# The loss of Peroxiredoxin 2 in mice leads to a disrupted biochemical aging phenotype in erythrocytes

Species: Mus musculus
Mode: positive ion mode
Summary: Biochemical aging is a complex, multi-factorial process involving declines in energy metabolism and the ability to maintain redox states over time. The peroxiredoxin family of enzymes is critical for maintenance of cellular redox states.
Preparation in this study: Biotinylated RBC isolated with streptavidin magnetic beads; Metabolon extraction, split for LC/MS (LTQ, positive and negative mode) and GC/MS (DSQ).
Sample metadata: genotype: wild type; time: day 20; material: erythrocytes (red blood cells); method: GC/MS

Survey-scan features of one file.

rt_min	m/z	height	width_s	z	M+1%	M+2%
4.08	191.1	1.2e5	7	-	-	-
4.08	119.1	1.1e5	2	-	-	-
4.08	169.3	1.1e5	1	-	-	-
4.08	60.0	8.1e4	1	-	-	-
4.08	121.0	6.8e4	1	-	-	-
4.08	261.0	6.7e4	1	-	-	-
4.08	89.2	6.4e4	1	-	-	-
4.08	190.1	6.4e4	4	-	-	-
4.08	104.1	5.9e4	2	-	-	-
4.09	120.0	1.4e5	3	-	-	-
4.09	194.2	6.1e4	5	-	-	-
4.10	66.1	7.1e4	3	-	-	-
4.10	51.1	5.9e4	1	-	-	-
4.11	125.0	1.4e5	1	-	-	-
4.11	110.1	1.2e5	1	1	10	-
4.11	56.1	1.0e5	3	-	-	-
4.11	55.1	1.0e5	3	-	-	-
4.11	68.2	7.1e4	1	-	-	-
4.11	82.1	7.0e4	1	-	-	-
4.12	96.2	1.2e5	2	-	-	-
4.13	85.0	7.2e4	1	-	-	-
4.14	282.1	8.9e4	2	-	-	-
4.14	146.5	1.7e5	1	-	-	-
4.15	71.1	6.6e4	2	-	-	-
4.15	191.1	1.4e5	2	-	-	-
4.15	206.3	1.3e5	4	-	-	-
4.15	146.0	9.7e4	3	-	-	-
4.15	295.3	9.4e4	1	-	-	-
4.15	296.2	6.8e4	1	-	-	-
4.18	93.0	6.5e4	1	-	-	-
4.19	318.2	1.3e5	1	-	-	-
4.19	225.1	8.1e4	1	-	-	-
4.19	319.1	6.9e4	1	-	-	-
4.19	190.0	6.3e4	1	-	-	-
4.19	116.4	6.2e4	1	-	-	-
4.21	56.2	9.0e4	2	-	-	-
4.21	173.3	6.7e4	2	-	-	-
4.22	131.1	2.0e5	2	-	-	-
4.22	173.1	8.7e4	2	-	-	-
4.22	130.2	5.9e4	2	-	-	-
4.22	58.2	1.9e5	1	-	-	-
4.22	174.2	1.2e5	1	-	-	-
4.22	206.7	2.5e5	2	-	-	-
4.23	130.8	7.2e4	2	-	-	-
4.23	132.3	6.0e4	2	-	-	-
4.24	170.1	8.9e4	2	-	-	-
4.24	117.1	9.0e4	1	-	-	-
4.25	191.1	1.6e5	2	-	-	-
4.25	189.9	6.1e4	2	-	-	-
4.27	187.7	1.2e5	2	-	-	-
4.27	84.0	7.4e4	5	-	-	-
4.29	151.2	6.6e4	1	-	-	-
4.30	206.5	2.0e5	3	-	-	-
4.30	57.1	2.3e5	1	-	-	-
4.30	205.4	7.9e4	2	-	-	-
4.31	209.1	1.1e5	1	-	-	-
4.31	283.0	6.4e4	1	-	-	-
4.31	295.2	1.3e5	1	-	-	-
4.31	191.7	1.2e5	2	-	-	-
4.31	206.1	7.9e4	12	-	-	-
4.32	96.0	8.0e4	1	-	-	-
4.33	151.2	6.7e4	2	-	-	-
4.33	170.2	8.4e4	1	-	-	-
4.33	172.4	7.1e4	1	-	-	-
4.34	173.1	1.9e5	1	-	-	-
4.34	86.1	1.7e5	2	-	-	-
4.34	99.6	8.8e4	4	-	-	-
4.34	280.9	1.9e5	1	-	-	-
4.35	205.5	7.4e4	2	-	-	-
4.35	282.1	8.8e4	1	1	27	-
4.35	267.1	6.2e4	3	-	-	-
4.36	52.1	2.0e5	1	-	-	-
4.36	135.1	1.6e5	1	-	-	-
4.36	151.0	1.3e5	2	1	20	-
4.36	142.9	6.0e4	2	-	-	-
4.36	60.1	2.5e5	1	-	-	-
4.36	70.0	2.4e5	3	-	-	-
4.36	103.0	2.4e5	1	-	-	-
4.36	57.1	2.3e5	1	-	-	-
4.36	56.1	2.1e5	1	-	-	-
4.36	203.2	1.5e5	2	-	-	-
4.36	187.4	1.4e5	2	-	-	-
4.36	129.6	1.3e5	1	-	-	-
4.36	88.8	1.2e5	1	-	-	-
4.36	51.1	1.2e5	2	-	-	-
4.36	65.2	1.1e5	2	-	-	-
4.36	170.1	9.5e4	6	-	-	-
4.36	85.2	7.8e4	2	-	-	-
4.36	67.5	7.4e4	2	-	-	-
4.36	104.0	7.3e4	1	-	-	-
4.36	64.5	7.1e4	2	-	-	-
4.36	105.1	6.9e4	1	-	-	-
4.36	204.1	6.2e4	1	-	-	-
4.36	186.5	6.0e4	1	-	-	-
4.37	114.4	1.5e5	1	-	-	-
4.37	79.2	8.1e4	1	-	-	-
4.37	208.2	1.9e5	2	-	-	-
4.39	96.1	8.6e4	2	-	-	-
4.41	281.3	9.2e4	3	-	-	-
4.42	146.4	1.6e5	3	-	-	-
4.42	187.4	6.5e4	1	-	-	-
4.42	103.0	6.2e4	2	-	-	-
4.42	220.7	1.4e5	1	-	-	-
4.43	282.2	6.5e4	4	-	-	-
4.46	56.1	1.0e5	3	-	-	-
4.46	96.1	9.4e4	3	-	-	-
4.46	87.3	6.5e4	2	-	-	-
4.46	267.0	6.1e4	4	1	15	-
4.46	76.1	1.7e5	4	-	-	-
4.46	272.1	1.4e5	1	1	15	-
4.46	193.1	1.4e5	1	-	-	-
4.46	59.1	1.3e5	1	-	-	-
4.46	104.2	8.2e4	1	-	-	-
4.46	242.1	7.1e4	1	-	-	-
4.47	191.6	1.4e5	2	-	-	-
4.47	100.1	1.3e5	2	-	-	-
4.47	190.5	1.2e5	2	-	-	-
4.47	71.1	1.1e5	2	-	-	-
4.47	209.1	1.0e5	4	-	-	-
4.47	151.0	6.0e4	2	-	-	-
4.47	318.1	1.3e5	1	-	-	-
4.47	225.1	1.2e5	2	-	-	-
4.47	70.1	9.4e4	2	-	-	-
4.47	58.1	9.0e4	2	-	-	-
4.47	194.2	6.7e4	2	1	20	-
4.47	186.8	6.3e4	1	-	-	-
4.47	86.1	7.4e4	2	-	-	-
4.48	66.0	7.9e4	2	-	-	-
4.50	132.2	8.7e4	2	-	-	-
4.50	206.4	8.1e4	4	-	-	-
4.50	160.2	2.7e5	2	-	-	-
4.50	118.0	1.6e5	1	-	-	-
4.50	102.0	1.4e5	2	-	-	-
4.50	146.3	1.0e5	2	-	-	-
4.50	280.9	9.4e4	2	-	-	-
4.50	161.2	7.2e4	2	-	-	-
4.52	131.1	8.8e4	5	-	-	-
4.53	206.1	9.8e4	4	-	-	-
4.53	66.1	7.0e4	2	-	-	-
4.54	206.6	1.7e5	1	-	-	-
4.54	84.1	6.8e4	1	-	-	-
4.56	119.9	9.3e4	4	-	-	-
4.57	133.1	1.3e5	2	-	-	-
4.57	149.3	5.9e4	2	-	-	-
4.58	146.3	1.6e5	2	-	-	-
4.58	116.2	7.1e4	2	-	-	-
4.59	282.2	6.5e4	2	-	-	-
4.60	149.1	7.0e4	2	-	-	-
4.61	148.4	1.0e5	1	-	-	-
4.62	191.7	1.3e5	3	-	-	-
4.62	102.1	6.1e4	1	-	-	-
4.62	51.1	5.9e4	1	-	-	-
4.63	187.7	1.1e5	1	-	-	-
4.63	96.3	9.6e4	5	-	-	-
4.64	95.9	9.0e4	2	-	-	-
4.64	163.2	8.9e4	1	-	-	-
4.64	145.7	7.9e4	2	-	-	-
4.64	70.2	6.1e4	2	-	-	-
4.65	59.2	1.2e5	1	-	-	-
4.65	69.4	8.1e4	2	-	-	-
4.65	145.2	6.0e4	2	-	-	-
4.65	190.3	6.2e4	5	-	-	-
4.66	187.8	1.6e5	2	-	-	-
4.66	146.5	2.4e5	2	-	-	-
4.67	65.9	6.8e4	3	-	-	-
4.67	133.2	7.6e4	1	-	-	-
4.67	206.2	7.4e4	8	-	-	-
4.67	149.2	6.4e4	3	-	-	-
4.67	93.1	6.3e4	2	-	-	-
4.69	101.3	1.4e5	2	-	-	-
4.69	100.3	1.4e5	2	-	-	-
4.69	103.2	1.0e5	1	-	-	-
4.69	115.3	8.4e4	1	-	-	-
4.69	141.1	7.5e4	2	-	-	-
4.69	71.2	1.7e5	1	-	-	-
4.69	187.3	1.2e5	1	-	-	-
4.69	102.2	1.1e5	1	-	-	-
4.69	61.1	9.9e4	1	-	-	-
4.69	54.1	6.0e4	2	-	-	-
4.70	101.0	2.1e5	1	-	-	-
4.70	141.7	1.4e5	2	-	-	-
4.70	140.5	8.7e4	2	-	-	-
4.70	102.9	6.7e4	2	-	-	-
4.70	118.1	6.1e4	1	-	-	-
4.70	98.1	6.0e4	2	-	-	-
4.70	191.6	1.1e5	2	-	-	-
4.72	169.5	2.3e5	2	-	-	-
4.72	126.3	1.5e5	1	-	-	-
4.72	193.2	1.1e5	1	-	-	-
4.72	52.0	6.0e4	2	-	-	-
4.73	196.6	2.3e5	1	-	-	-
4.73	81.1	2.1e5	1	-	-	-
4.73	270.2	2.0e5	1	-	-	-
4.73	195.2	1.4e5	2	-	-	-
4.73	97.1	1.2e5	1	-	-	-
4.73	104.1	1.2e5	1	-	-	-
4.73	195.9	1.1e5	2	-	-	-
4.73	64.0	9.0e4	2	-	-	-
4.73	62.2	8.9e4	2	-	-	-
4.73	50.3	8.3e4	1	-	-	-
4.73	125.0	8.1e4	1	-	-	-
4.73	269.3	8.1e4	2	-	-	-
4.73	52.3	7.7e4	3	-	-	-
4.73	240.8	7.6e4	1	-	-	-
4.73	134.1	6.9e4	1	-	-	-
4.73	135.3	6.8e4	1	-	-	-
4.73	194.5	6.0e4	1	-	-	-
4.73	68.1	1.8e5	1	-	-	-
4.73	119.2	1.8e5	2	-	-	-
4.73	169.0	1.2e5	1	-	-	-
4.73	107.0	1.1e5	1	-	-	-
4.73	112.3	1.1e5	2	-	-	-
4.73	144.1	9.6e4	1	-	-	-
4.73	53.1	8.2e4	1	-	-	-
4.73	90.1	8.2e4	1	-	-	-
4.73	60.0	7.9e4	1	-	-	-
4.73	62.0	7.6e4	2	-	-	-
4.73	61.0	7.1e4	2	-	-	-
4.73	185.1	6.9e4	2	-	-	-
4.74	217.8	1.5e5	2	-	-	-
4.74	66.8	8.0e4	3	-	-	-
4.75	133.0	2.2e5	1	-	-	-
4.75	103.1	1.7e5	1	-	-	-
4.75	114.1	1.3e5	1	-	-	-
4.75	66.0	1.2e5	2	-	-	-
4.75	101.8	1.1e5	1	-	-	-
4.75	132.1	1.1e5	2	-	-	-
4.75	189.1	9.7e4	1	-	-	-
4.75	218.3	9.0e4	1	-	-	-
4.75	145.6	1.6e5	2	-	-	-
4.75	191.2	1.0e5	4	-	-	-
4.75	94.2	8.5e4	2	-	-	-
4.76	282.1	6.9e4	2	-	-	-
4.76	208.9	6.6e4	4	-	-	-
4.76	71.4	8.8e4	2	-	-	-
4.77	280.7	6.8e4	4	-	-	-
4.77	171.2	1.4e5	1	-	-	-
4.78	96.0	2.4e5	1	-	-	-
4.78	68.1	2.0e5	1	-	-	-
4.78	206.6	1.6e5	2	-	-	-
4.78	189.1	6.4e4	2	-	-	-
4.79	86.1	9.4e4	1	-	-	-
4.79	149.0	8.6e4	3	-	-	-
4.81	209.1	9.8e4	1	-	-	-
4.82	267.1	1.1e5	3	-	-	-
4.84	148.8	6.1e4	1	-	-	-
4.84	84.1	6.1e4	1	-	-	-
4.85	192.5	1.1e5	2	-	-	-
4.85	60.9	1.2e5	2	-	-	-
4.85	79.1	1.1e5	2	-	-	-
4.85	88.8	9.2e4	2	-	-	-
4.85	53.2	6.0e4	2	-	-	-
4.86	54.1	2.0e5	1	-	-	-
4.86	188.2	1.9e5	2	-	-	-
4.86	70.0	1.9e5	1	-	-	-
4.86	80.3	1.6e5	1	-	-	-
4.86	90.9	1.3e5	1	-	-	-
4.86	57.1	1.1e5	2	-	-	-
4.86	66.2	1.0e5	2	-	-	-
4.86	107.0	9.7e4	1	-	-	-
4.86	89.2	9.4e4	1	-	-	-
4.86	355.0	7.7e4	8	-	-	-
4.86	205.7	6.0e4	2	-	-	-
4.86	72.0	2.1e5	2	-	-	-
4.86	61.3	7.9e4	2	-	-	-
4.86	154.1	1.1e5	2	-	-	-
4.86	169.3	9.0e4	2	-	-	-
4.86	120.0	7.5e4	6	-	-	-
4.89	142.2	2.3e5	1	-	-	-
4.89	56.1	2.1e5	1	-	-	-
4.89	101.1	1.9e5	1	-	-	-
4.89	188.3	2.7e5	2	1	23	-
4.89	203.2	1.8e5	2	-	-	-
4.89	69.1	1.7e5	4	-	-	-
4.89	71.2	1.1e5	2	-	-	-
4.89	116.0	7.8e4	1	-	-	-
4.89	188.0	1.7e5	5	-	-	-
4.90	282.0	8.2e4	1	-	-	-
4.92	204.2	2.6e5	1	1	24	-
4.92	101.1	2.3e5	1	-	-	-
4.92	176.1	1.7e5	1	-	-	-
4.92	66.0	1.4e5	2	-	-	-
4.92	145.9	1.2e5	2	-	-	-
4.92	131.0	1.1e5	3	-	-	-
4.92	70.9	9.4e4	2	-	-	-
4.92	58.2	9.4e4	4	-	-	-
4.92	66.7	8.3e4	2	-	-	-
4.92	144.9	8.0e4	1	-	-	-
4.92	86.1	8.0e4	2	-	-	-
4.92	132.1	7.5e4	1	-	-	-
4.92	100.2	8.7e4	2	-	-	-
4.92	267.2	8.2e4	3	-	-	-
4.92	80.6	6.8e4	2	-	-	-
4.92	131.3	6.1e4	2	-	-	-
4.93	266.7	6.5e4	2	-	-	-
4.93	190.6	5.9e4	2	-	-	-
4.93	99.9	1.2e5	3	-	-	-
4.94	193.1	1.0e5	3	-	-	-
4.94	115.1	6.9e4	2	-	-	-
4.95	206.4	1.1e5	2	-	-	-
4.95	132.9	1.1e5	2	-	-	-
4.95	130.7	6.0e4	1	-	-	-
4.96	146.4	2.0e5	6	-	-	-
4.96	208.9	5.9e4	1	-	-	-
4.97	280.8	7.8e4	2	-	-	-
4.98	149.1	1.2e5	2	-	-	-
5.01	280.8	7.0e4	2	-	-	-
5.01	70.0	9.5e4	1	-	-	-
5.01	71.2	7.4e4	3	-	-	-
5.01	129.1	7.0e4	2	-	-	-
5.01	78.1	6.3e4	1	-	-	-
5.01	74.1	2.3e5	5	-	-	-
5.01	59.1	1.7e5	2	-	-	-
5.01	144.1	1.5e5	1	-	-	-
5.01	56.2	1.2e5	3	-	-	-
5.01	203.1	9.0e4	2	-	-	-
5.01	102.2	6.3e4	1	-	-	-
5.02	131.1	1.4e5	1	-	-	-
5.02	117.1	6.3e4	3	-	-	-
5.02	84.0	6.1e4	2	-	-	-
5.02	58.2	5.9e4	4	-	-	-
5.02	55.1	5.9e4	3	-	-	-
5.03	282.1	7.5e4	2	-	-	-
5.03	355.3	1.6e5	1	1	39	-
5.03	120.0	8.8e4	4	-	-	-
5.03	267.0	2.0e5	2	1	23	26
5.03	96.6	6.4e4	1	-	-	-
5.04	281.1	1.7e5	3	-	-	-
5.04	149.1	8.0e4	1	-	-	-
5.04	89.2	7.5e4	1	-	-	-
5.04	190.2	5.9e4	3	-	-	-
5.05	92.8	6.5e4	2	-	-	-
5.05	78.1	7.9e4	4	-	-	-
5.05	267.3	7.0e4	3	-	-	-
5.07	206.3	8.9e4	2	-	-	-
5.08	100.2	8.7e4	1	-	-	-
5.08	186.2	2.0e5	1	-	-	-
5.08	59.1	1.8e5	1	-	-	-
5.08	70.0	8.1e4	2	-	-	-
5.08	114.9	6.9e4	2	-	-	-
5.08	156.4	6.4e4	1	-	-	-
5.09	66.1	8.2e4	4	-	-	-
5.09	281.3	9.0e4	3	-	-	-
5.10	86.2	2.3e5	2	-	-	-
5.10	189.3	6.7e4	3	-	-	-
5.10	131.1	7.0e4	3	-	-	-
5.11	231.1	2.1e5	1	1	26	-
5.11	216.2	1.9e5	1	-	-	-
5.11	69.0	1.8e5	4	-	-	-
5.11	146.2	1.7e5	3	-	-	-
5.11	148.1	1.3e5	6	-	-	-
5.11	133.2	9.5e4	2	-	-	-
5.11	67.2	7.5e4	2	-	-	-
5.11	58.2	7.3e4	4	-	-	-
5.11	132.1	6.9e4	2	-	-	-
5.11	96.2	6.5e4	2	-	-	-
5.11	281.0	1.1e5	2	-	-	-
5.11	145.5	6.2e4	3	-	-	-
5.13	267.0	1.2e5	2	-	-	-
5.13	355.1	1.0e5	1	-	-	-
5.13	204.2	7.5e4	1	-	-	-
5.13	71.5	7.1e4	1	-	-	-
5.13	96.5	6.0e4	2	-	-	-
5.13	192.2	2.1e5	2	-	-	-
5.13	208.2	1.8e5	5	-	-	-
5.13	193.1	1.1e5	1	-	-	-
5.13	149.1	8.8e4	4	-	-	-
5.13	95.7	6.0e4	2	-	-	-
5.14	120.1	1.1e5	2	-	-	-
5.14	56.1	7.6e4	2	-	-	-
5.17	209.1	1.4e5	2	1	11	-
5.18	187.7	6.5e4	4	-	-	-
5.20	146.6	1.9e5	1	-	-	-
5.21	193.2	7.3e4	2	-	-	-
5.22	192.2	2.7e5	1	-	-	-
5.22	72.1	2.1e5	2	-	-	-
5.22	100.0	1.2e5	1	-	-	-
5.22	242.3	1.0e5	1	-	-	-
5.22	241.0	6.3e4	1	-	-	-
5.24	133.3	8.9e4	1	-	-	-
5.24	71.0	7.1e4	1	-	-	-
5.25	146.6	2.4e5	1	-	-	-
5.25	117.1	2.0e5	1	-	-	-
5.25	131.2	6.8e4	2	-	-	-
5.25	145.9	6.8e4	3	-	-	-
5.25	119.2	6.2e4	1	-	-	-
5.25	191.1	1.4e5	2	-	-	-
5.25	65.9	9.0e4	1	-	-	-
5.26	206.3	1.2e5	2	-	-	-
5.28	221.2	7.5e4	5	-	-	-
5.28	131.1	6.9e4	1	-	-	-
5.28	145.6	6.1e4	2	-	-	-
5.29	96.0	8.5e4	2	-	-	-
5.30	120.1	1.0e5	2	-	-	-
5.31	146.4	1.8e5	2	-	-	-
5.31	59.1	9.0e4	2	-	-	-
5.31	84.1	7.8e4	2	-	-	-
5.31	369.1	6.0e4	1	-	-	-
5.32	78.1	2.4e5	1	-	-	-
5.32	92.9	1.4e5	2	-	-	-
